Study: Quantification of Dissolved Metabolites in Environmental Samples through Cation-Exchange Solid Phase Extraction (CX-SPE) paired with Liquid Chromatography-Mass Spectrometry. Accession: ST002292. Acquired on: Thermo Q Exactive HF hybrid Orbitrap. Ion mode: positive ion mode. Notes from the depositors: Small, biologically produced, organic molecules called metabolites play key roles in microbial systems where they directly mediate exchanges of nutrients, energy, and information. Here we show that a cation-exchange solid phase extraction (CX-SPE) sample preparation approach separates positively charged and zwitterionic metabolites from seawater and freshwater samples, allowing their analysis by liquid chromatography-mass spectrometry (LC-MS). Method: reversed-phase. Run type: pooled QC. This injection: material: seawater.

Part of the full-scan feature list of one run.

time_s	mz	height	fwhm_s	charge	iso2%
53	279.980	9.6e4	3	-	-
54	197.985	5.5e5	2	-	-
54	122.013	4.8e5	1	-	-
54	125.079	4.8e5	1	-	-
54	345.049	4.4e5	1	-	-
54	135.023	3.9e5	2	-	-
54	299.009	3.1e5	1	-	-
54	99.068	3.0e5	1	-	-
54	150.055	2.6e5	1	-	-
54	91.510	2.5e5	2	-	-
54	198.051	2.5e5	3	-	-
54	202.964	2.4e5	2	-	-
54	275.034	1.5e5	2	-	-
54	123.531	1.4e5	3	-	-
54	214.987	1.4e5	2	-	-
54	219.134	1.3e5	2	-	-
54	206.040	1.3e5	5	-	-
54	97.029	1.3e5	3	-	-
54	142.123	1.2e5	2	-	-
54	223.039	5.6e5	5	-	-
54	284.044	4.4e5	2	-	-
54	158.045	4.1e5	2	-	-
54	284.186	3.6e5	2	-	-
54	263.043	3.4e5	1	-	-
54	143.118	3.3e5	2	-	-
54	239.012	3.2e5	3	-	-
54	227.040	3.0e5	1	-	-
54	552.021	3.0e5	1	-	-
54	284.099	2.9e5	1	-	-
54	119.016	2.9e5	1	-	-
54	245.051	2.7e5	2	-	-
54	114.086	2.6e5	1	-	-
54	168.066	2.5e5	3	-	-
54	156.102	2.5e5	2	-	-
54	157.097	2.4e5	2	-	-
54	127.087	2.3e5	2	-	-
54	495.995	2.3e5	1	-	-
54	132.537	2.2e5	4	-	-
54	187.108	2.1e5	2	-	-
54	251.051	1.9e5	1	-	-
54	170.118	1.9e5	7	-	-
54	213.123	1.8e5	3	-	-
54	188.030	1.6e5	4	-	-
54	199.108	1.6e5	3	-	-
54	158.039	1.6e5	5	-	-
54	123.117	1.2e5	17	-	-
54	249.055	6.6e5	2	-	-
54	186.034	6.4e5	6	-	-
54	387.044	6.2e5	2	-	-
54	121.029	5.8e5	3	-	-
54	138.091	5.5e5	2	-	-
54	181.108	4.4e5	2	-	-
54	231.045	4.3e5	2	-	-
54	258.109	4.3e5	2	-	-
54	158.081	4.1e5	2	-	-
54	126.055	3.6e5	2	-	-
54	101.108	3.4e5	2	-	-
54	432.054	3.3e5	1	-	-
54	97.042	3.2e5	1	-	-
54	268.154	3.1e5	2	-	-
54	104.071	2.9e5	2	-	-
54	170.081	2.7e5	2	-	-
54	196.097	2.6e5	2	-	-
54	316.100	2.4e5	2	-	-
54	211.108	2.2e5	3	-	-
54	144.066	2.1e5	2	-	-
54	176.092	2.1e5	2	-	-
54	360.006	2.1e5	1	-	-
54	200.128	2.0e5	3	-	-
54	269.055	2.0e5	1	-	-
54	229.119	1.9e5	3	-	-
54	364.028	1.8e5	1	-	-
54	210.076	1.7e5	2	-	-
54	227.103	1.6e5	3	-	-
54	225.087	1.6e5	1	-	-
54	162.076	1.5e5	1	-	-
54	140.107	1.4e5	2	-	-
54	233.060	1.3e5	2	-	-
55	285.070	5.5e5	2	-	-
55	265.054	5.1e5	1	-	-
55	149.023	4.9e5	14	-	-
55	464.048	4.4e5	2	-	-
55	385.038	4.4e5	2	-	-
55	112.051	4.1e5	2	-	-
55	263.034	3.8e5	2	-	-
55	353.096	3.5e5	1	-	-
55	446.043	3.4e5	1	-	-
55	113.031	3.3e5	2	-	-
55	172.097	3.3e5	2	-	-
55	208.097	2.9e5	2	-	-
55	563.026	2.9e5	1	-	-
55	369.033	2.8e5	2	-	-
55	165.066	2.7e5	2	-	-
55	281.045	2.6e5	2	-	-
55	140.071	2.5e5	2	-	-
55	186.076	2.5e5	2	-	-
55	124.539	2.5e5	2	-	-
55	125.060	2.4e5	2	-	-
55	219.044	2.4e5	2	-	-
55	460.023	2.4e5	1	-	-
55	175.018	2.3e5	2	-	-
55	260.106	1.8e5	1	-	-
55	188.092	1.6e5	2	-	-
55	252.123	1.5e5	2	-	-
55	229.155	1.5e5	2	-	-
55	165.034	1.5e5	2	-	-
55	178.086	1.4e5	2	-	-
55	184.133	1.4e5	3	-	-
55	184.097	1.4e5	6	-	-
55	257.113	1.4e5	2	-	-
55	211.071	1.4e5	2	-	-
55	216.123	1.3e5	3	-	-
55	194.081	1.3e5	3	-	-
55	261.145	1.3e5	3	-	-
55	198.113	1.3e5	3	-	-
55	241.118	1.2e5	4	-	-
55	212.128	1.2e5	3	-	-
55	664.117	1.2e5	12	-	-
55	242.139	1.0e5	3	-	-
55	403.043	7.3e5	2	-	-
55	104.043	6.9e5	2	-	-
55	259.013	6.7e5	2	-	-
55	399.017	5.5e5	2	-	-
55	337.990	5.4e5	2	-	-
55	105.049	5.2e5	2	-	-
55	283.058	4.4e5	2	-	-
55	691.103	4.0e5	2	-	-
55	142.086	3.8e5	2	-	-
55	99.018	3.8e5	2	-	-
55	480.043	3.8e5	2	-	-
55	261.028	3.6e5	2	-	-
55	482.001	3.4e5	1	-	-
55	363.044	3.2e5	2	-	-
55	236.149	3.1e5	2	-	-
55	245.981	2.8e5	2	-	-
55	127.527	2.6e5	1	-	-
55	98.012	2.5e5	2	-	-
55	366.037	2.4e5	1	-	-
55	110.526	2.4e5	2	-	-
55	403.027	2.3e5	2	-	-
55	184.028	2.2e5	2	-	-
55	115.038	2.1e5	1	-	-
55	287.080	2.1e5	1	-	-
55	103.036	2.0e5	2	-	-
55	305.090	2.0e5	1	-	-
55	112.076	1.9e5	5	-	-
55	218.005	1.9e5	2	-	-
55	108.513	1.9e5	3	-	-
55	299.001	1.9e5	3	-	-
55	233.150	1.8e5	2	-	-
55	144.138	1.7e5	18	-	-
55	185.092	1.6e5	3	-	-
55	380.026	1.5e5	2	-	-
55	188.050	1.2e5	2	-	-
55	189.007	1.2e5	2	-	-
55	228.123	1.2e5	3	-	-
55	381.065	1.1e5	1	-	-
55	322.017	6.9e5	2	-	-
55	97.077	4.7e5	2	-	-
55	133.541	3.8e5	2	-	-
55	128.030	3.4e5	2	-	-
55	112.040	3.2e5	2	-	-
55	283.054	3.0e5	1	-	-
55	275.008	2.7e5	2	-	-
55	301.065	2.7e5	2	-	-
55	139.538	2.2e5	2	-	-
55	179.013	2.2e5	2	-	-
55	190.107	2.1e5	6	-	-
55	154.086	2.0e5	4	-	-
55	183.038	1.9e5	2	-	-
55	218.047	1.6e5	1	-	-
55	238.107	1.5e5	3	-	-
55	317.012	1.4e5	2	-	-
55	213.980	1.3e5	2	-	-
55	349.145	1.3e5	2	-	-
55	99.031	1.3e5	1	-	-
55	188.998	1.3e5	2	-	-
56	207.008	5.3e5	2	-	-
56	211.033	4.7e5	2	-	-
56	122.060	3.5e5	37	-	-
56	174.992	3.5e5	2	-	-
56	179.017	3.4e5	3	-	-
56	313.007	2.9e5	2	-	-
56	252.060	2.7e5	2	-	-
56	131.039	2.6e5	2	-	-
56	220.043	2.6e5	2	-	-
56	131.529	2.2e5	2	-	-
56	129.026	2.2e5	2	-	-
56	234.049	2.1e5	2	-	-
56	142.547	1.8e5	2	-	-
56	98.024	1.8e5	2	-	-
56	197.027	1.8e5	3	-	-
56	210.113	1.5e5	8	-	-
56	140.534	1.3e5	3	-	-
56	210.027	1.2e5	2	-	-
56	273.145	9.1e4	1	-	-
56	122.033	5.5e5	3	-	-
56	97.040	4.6e5	2	-	-
56	235.049	4.4e5	2	-	-
56	118.123	4.4e5	2	-	-
56	245.077	4.1e5	2	-	-
56	172.058	3.5e5	2	-	-
56	133.086	2.9e5	2	-	-
56	230.024	2.3e5	2	-	-
56	121.029	2.3e5	2	-	-
56	150.076	2.2e5	2	-	-
56	243.059	2.0e5	3	-	-
56	154.049	2.0e5	4	-	-
56	216.018	2.0e5	2	-	-
56	115.539	1.9e5	2	-	-
56	182.103	1.8e5	2	-	-
56	165.076	1.4e5	2	-	-
56	240.161	1.3e5	1	-	-
56	193.002	1.2e5	2	-	-
56	150.091	1.2e5	3	-	-
56	115.051	1.1e5	1	-	-
56	134.987	1.0e5	22	-	-
56	210.134	1.0e5	2	-	-
56	185.034	1.0e5	2	-	-
56	99.045	5.8e5	3	-	-
56	128.071	4.9e5	2	-	-
56	187.058	2.9e5	2	-	-
56	172.061	2.1e5	2	-	-
56	104.031	2.1e5	2	-	-
56	239.034	1.8e5	3	-	-
56	171.534	1.6e5	2	-	-
56	107.071	1.1e5	2	-	-
56	167.082	9.3e4	3	-	-
57	145.097	4.2e5	2	-	-
57	332.562	3.3e5	12	-	-
57	212.053	2.7e5	2	-	-
57	111.044	2.7e5	3	-	-
57	244.064	1.8e5	2	-	-
57	226.144	8.3e4	11	-	-
57	241.155	7.7e4	2	-	-
57	111.056	5.9e5	2	-	-
57	141.091	1.8e5	3	-	-
57	331.107	1.6e5	2	-	-
57	233.100	1.6e5	2	-	-
57	395.169	1.5e5	1	-	-
57	256.176	1.2e5	1	-	-
57	256.118	8.5e4	2	-	-
57	138.055	5.1e5	3	-	-
57	138.091	4.0e5	2	-	-
57	163.050	2.8e5	2	-	-
57	189.083	1.3e5	2	-	-
57	268.176	1.2e5	2	-	-
57	184.986	9.7e4	153	-	-
58	225.033	6.5e5	2	1	-
58	208.133	5.2e5	3	1	-
58	225.534	4.7e5	2	2	-
58	214.026	2.3e5	2	-	-
58	152.998	1.0e5	8	-	-
58	223.031	9.2e4	1	-	-
58	187.079	8.7e4	3	-	-
58	221.092	7.8e4	2	-	-
58	173.030	3.6e5	101	-	-
58	268.155	2.5e5	2	-	-
58	337.082	1.9e5	2	-	-
58	266.175	1.7e5	3	-	-
58	159.113	1.5e5	3	-	-
58	193.568	1.4e5	2	-	-
58	201.066	1.2e5	3	-	-
58	110.009	1.2e5	33	-	-
58	172.019	1.1e5	12	-	-
58	162.033	9.9e4	1	-	-
58	236.078	9.3e4	1	-	-
58	92.523	9.2e4	7	-	-
58	109.076	8.2e4	3	-	-
58	152.035	8.0e4	4	-	-
58	149.023	4.6e5	2	-	-
58	284.081	2.9e5	2	-	-
58	194.066	2.8e5	2	-	-
58	120.981	2.3e5	148	-	-
58	152.107	1.7e5	5	-	-
58	171.063	1.5e5	2	-	-
58	267.019	1.2e5	3	-	-
58	151.950	1.2e5	20	-	-
58	168.565	8.8e4	8	-	-
58	172.153	8.1e4	8	-	-
58	169.097	3.7e5	3	-	-
58	118.050	2.1e5	3	-	-
58	188.128	1.5e5	7	-	-
58	184.555	1.5e5	2	-	-
58	197.024	1.4e5	2	-	-
58	110.522	1.1e5	4	-	-
58	131.011	1.1e5	19	-	-
59	102.971	6.6e5	151	-	-
59	119.049	4.0e5	2	-	-
59	147.044	3.7e5	2	-	-
59	91.055	3.1e5	3	-	-
59	295.014	3.1e5	3	-	-
59	282.170	2.7e5	3	-	-
59	162.007	2.1e5	166	-	-
59	153.066	1.5e5	3	-	-
59	240.123	1.4e5	3	-	-
59	214.902	1.2e5	14	-	-
59	260.151	1.0e5	5	-	-
59	266.034	9.3e4	2	-	-
59	195.993	8.9e4	5	-	-
59	141.102	8.8e4	3	-	-
59	187.108	7.9e4	3	-	-
59	267.145	5.9e5	3	1	-
59	180.102	4.2e5	3	-	-
59	177.055	2.6e5	132	-	-
59	203.139	2.0e5	3	-	-
59	157.047	1.6e5	5	-	-
59	146.980	1.2e5	12	-	-
59	174.149	1.1e5	2	-	-
59	237.032	1.0e5	7	-	-
59	121.065	9.6e4	4	-	-
59	294.000	8.6e4	23	-	-
59	142.123	8.5e4	9	-	-
59	237.001	8.5e4	4	-	-
59	141.066	8.2e4	2	-	-
59	111.969	1.7e5	179	-	-
59	129.052	1.4e5	6	-	-
59	121.966	9.1e4	7	-	-
59	99.014	9.0e4	12	-	-
59	97.515	8.2e4	4	-	-
60	171.035	7.1e5	18	-	-
60	184.003	4.6e5	6	-	-
60	156.066	2.5e5	3	-	-
60	132.004	2.1e5	18	-	-
60	198.001	2.0e5	6	-	-
60	237.087	1.7e5	5	-	-
60	231.971	1.6e5	5	-	-
60	174.124	1.6e5	3	-	-
60	167.963	1.5e5	28	-	-
60	142.977	1.3e5	6	-	-
60	180.052	1.1e5	1	-	-
60	320.075	1.0e5	25	-	-
60	192.102	8.6e4	4	-	-
60	225.196	7.6e4	7	-	-
60	151.035	6.6e5	70	-	-
60	150.014	6.0e5	100	-	-
60	128.019	3.8e5	151	-	-
60	207.105	3.8e5	2	-	-
60	218.975	3.3e5	6	-	-
60	169.032	3.0e5	2	-	-
60	160.987	3.0e5	6	-	-
60	124.076	3.0e5	3	-	-
60	255.944	1.3e5	4	-	-
60	260.002	1.0e5	5	-	-
60	225.030	1.0e5	5	-	-
60	247.115	1.0e5	2	-	-
60	106.066	9.3e4	3	-	-
60	148.097	8.6e4	3	-	-
60	208.575	8.5e4	7	-	-
60	213.969	7.8e4	4	-	-
60	172.956	3.2e5	297	-	-
60	125.071	2.9e5	7	-	-
60	255.011	2.7e5	165	-	-
60	207.985	2.3e5	5	-	-
60	130.967	1.9e5	95	-	-
60	149.953	1.8e5	28	-	-
60	143.068	1.8e5	3	-	-
60	195.959	1.7e5	6	-	-
60	165.046	1.7e5	27	-	-
60	174.055	1.4e5	3	-	-
60	101.071	1.3e5	3	-	-
60	236.985	1.2e5	6	-	-
60	333.064	9.7e4	10	-	-
60	169.122	9.1e4	15	-	-
60	153.949	7.7e4	36	-	-
61	122.547	3.5e5	13	-	-
61	171.055	2.1e5	2	-	-
61	228.032	1.5e5	2	-	-
61	219.136	1.3e5	2	-	-
61	280.141	1.0e5	1	-	-
61	209.043	6.3e5	2	-	-
61	99.513	1.9e5	121	-	-
61	178.086	9.1e4	8	-	-
61	101.060	5.8e5	4	-	-
61	93.045	2.7e5	2	-	-
61	334.978	2.5e5	3	-	-
61	183.048	1.8e5	2	-	-
61	396.969	1.6e5	4	-	-
61	210.149	1.5e5	3	-	-
61	250.108	1.1e5	3	-	-
61	171.113	7.9e4	5	-	-
61	111.541	7.7e4	4	-	-
62	232.118	7.2e5	2	1	-
62	325.034	2.1e5	3	-	-
62	304.007	1.6e5	3	-	-
62	542.021	1.5e5	3	-	-
62	384.006	1.2e5	3	-	-
62	172.133	9.7e4	3	-	-
62	400.038	8.8e4	3	-	-
62	376.004	8.4e4	3	-	-
62	317.996	6.0e5	3	1	-
62	355.018	5.1e5	3	-	-
62	369.007	5.1e5	3	-	-
62	246.965	2.5e5	3	-	-
62	281.974	2.4e5	3	-	-
62	348.050	2.1e5	3	-	-
62	345.991	1.9e5	3	-	-
62	380.000	1.8e5	3	-	-
62	439.048	1.7e5	3	-	-
62	456.074	1.6e5	2	-	-
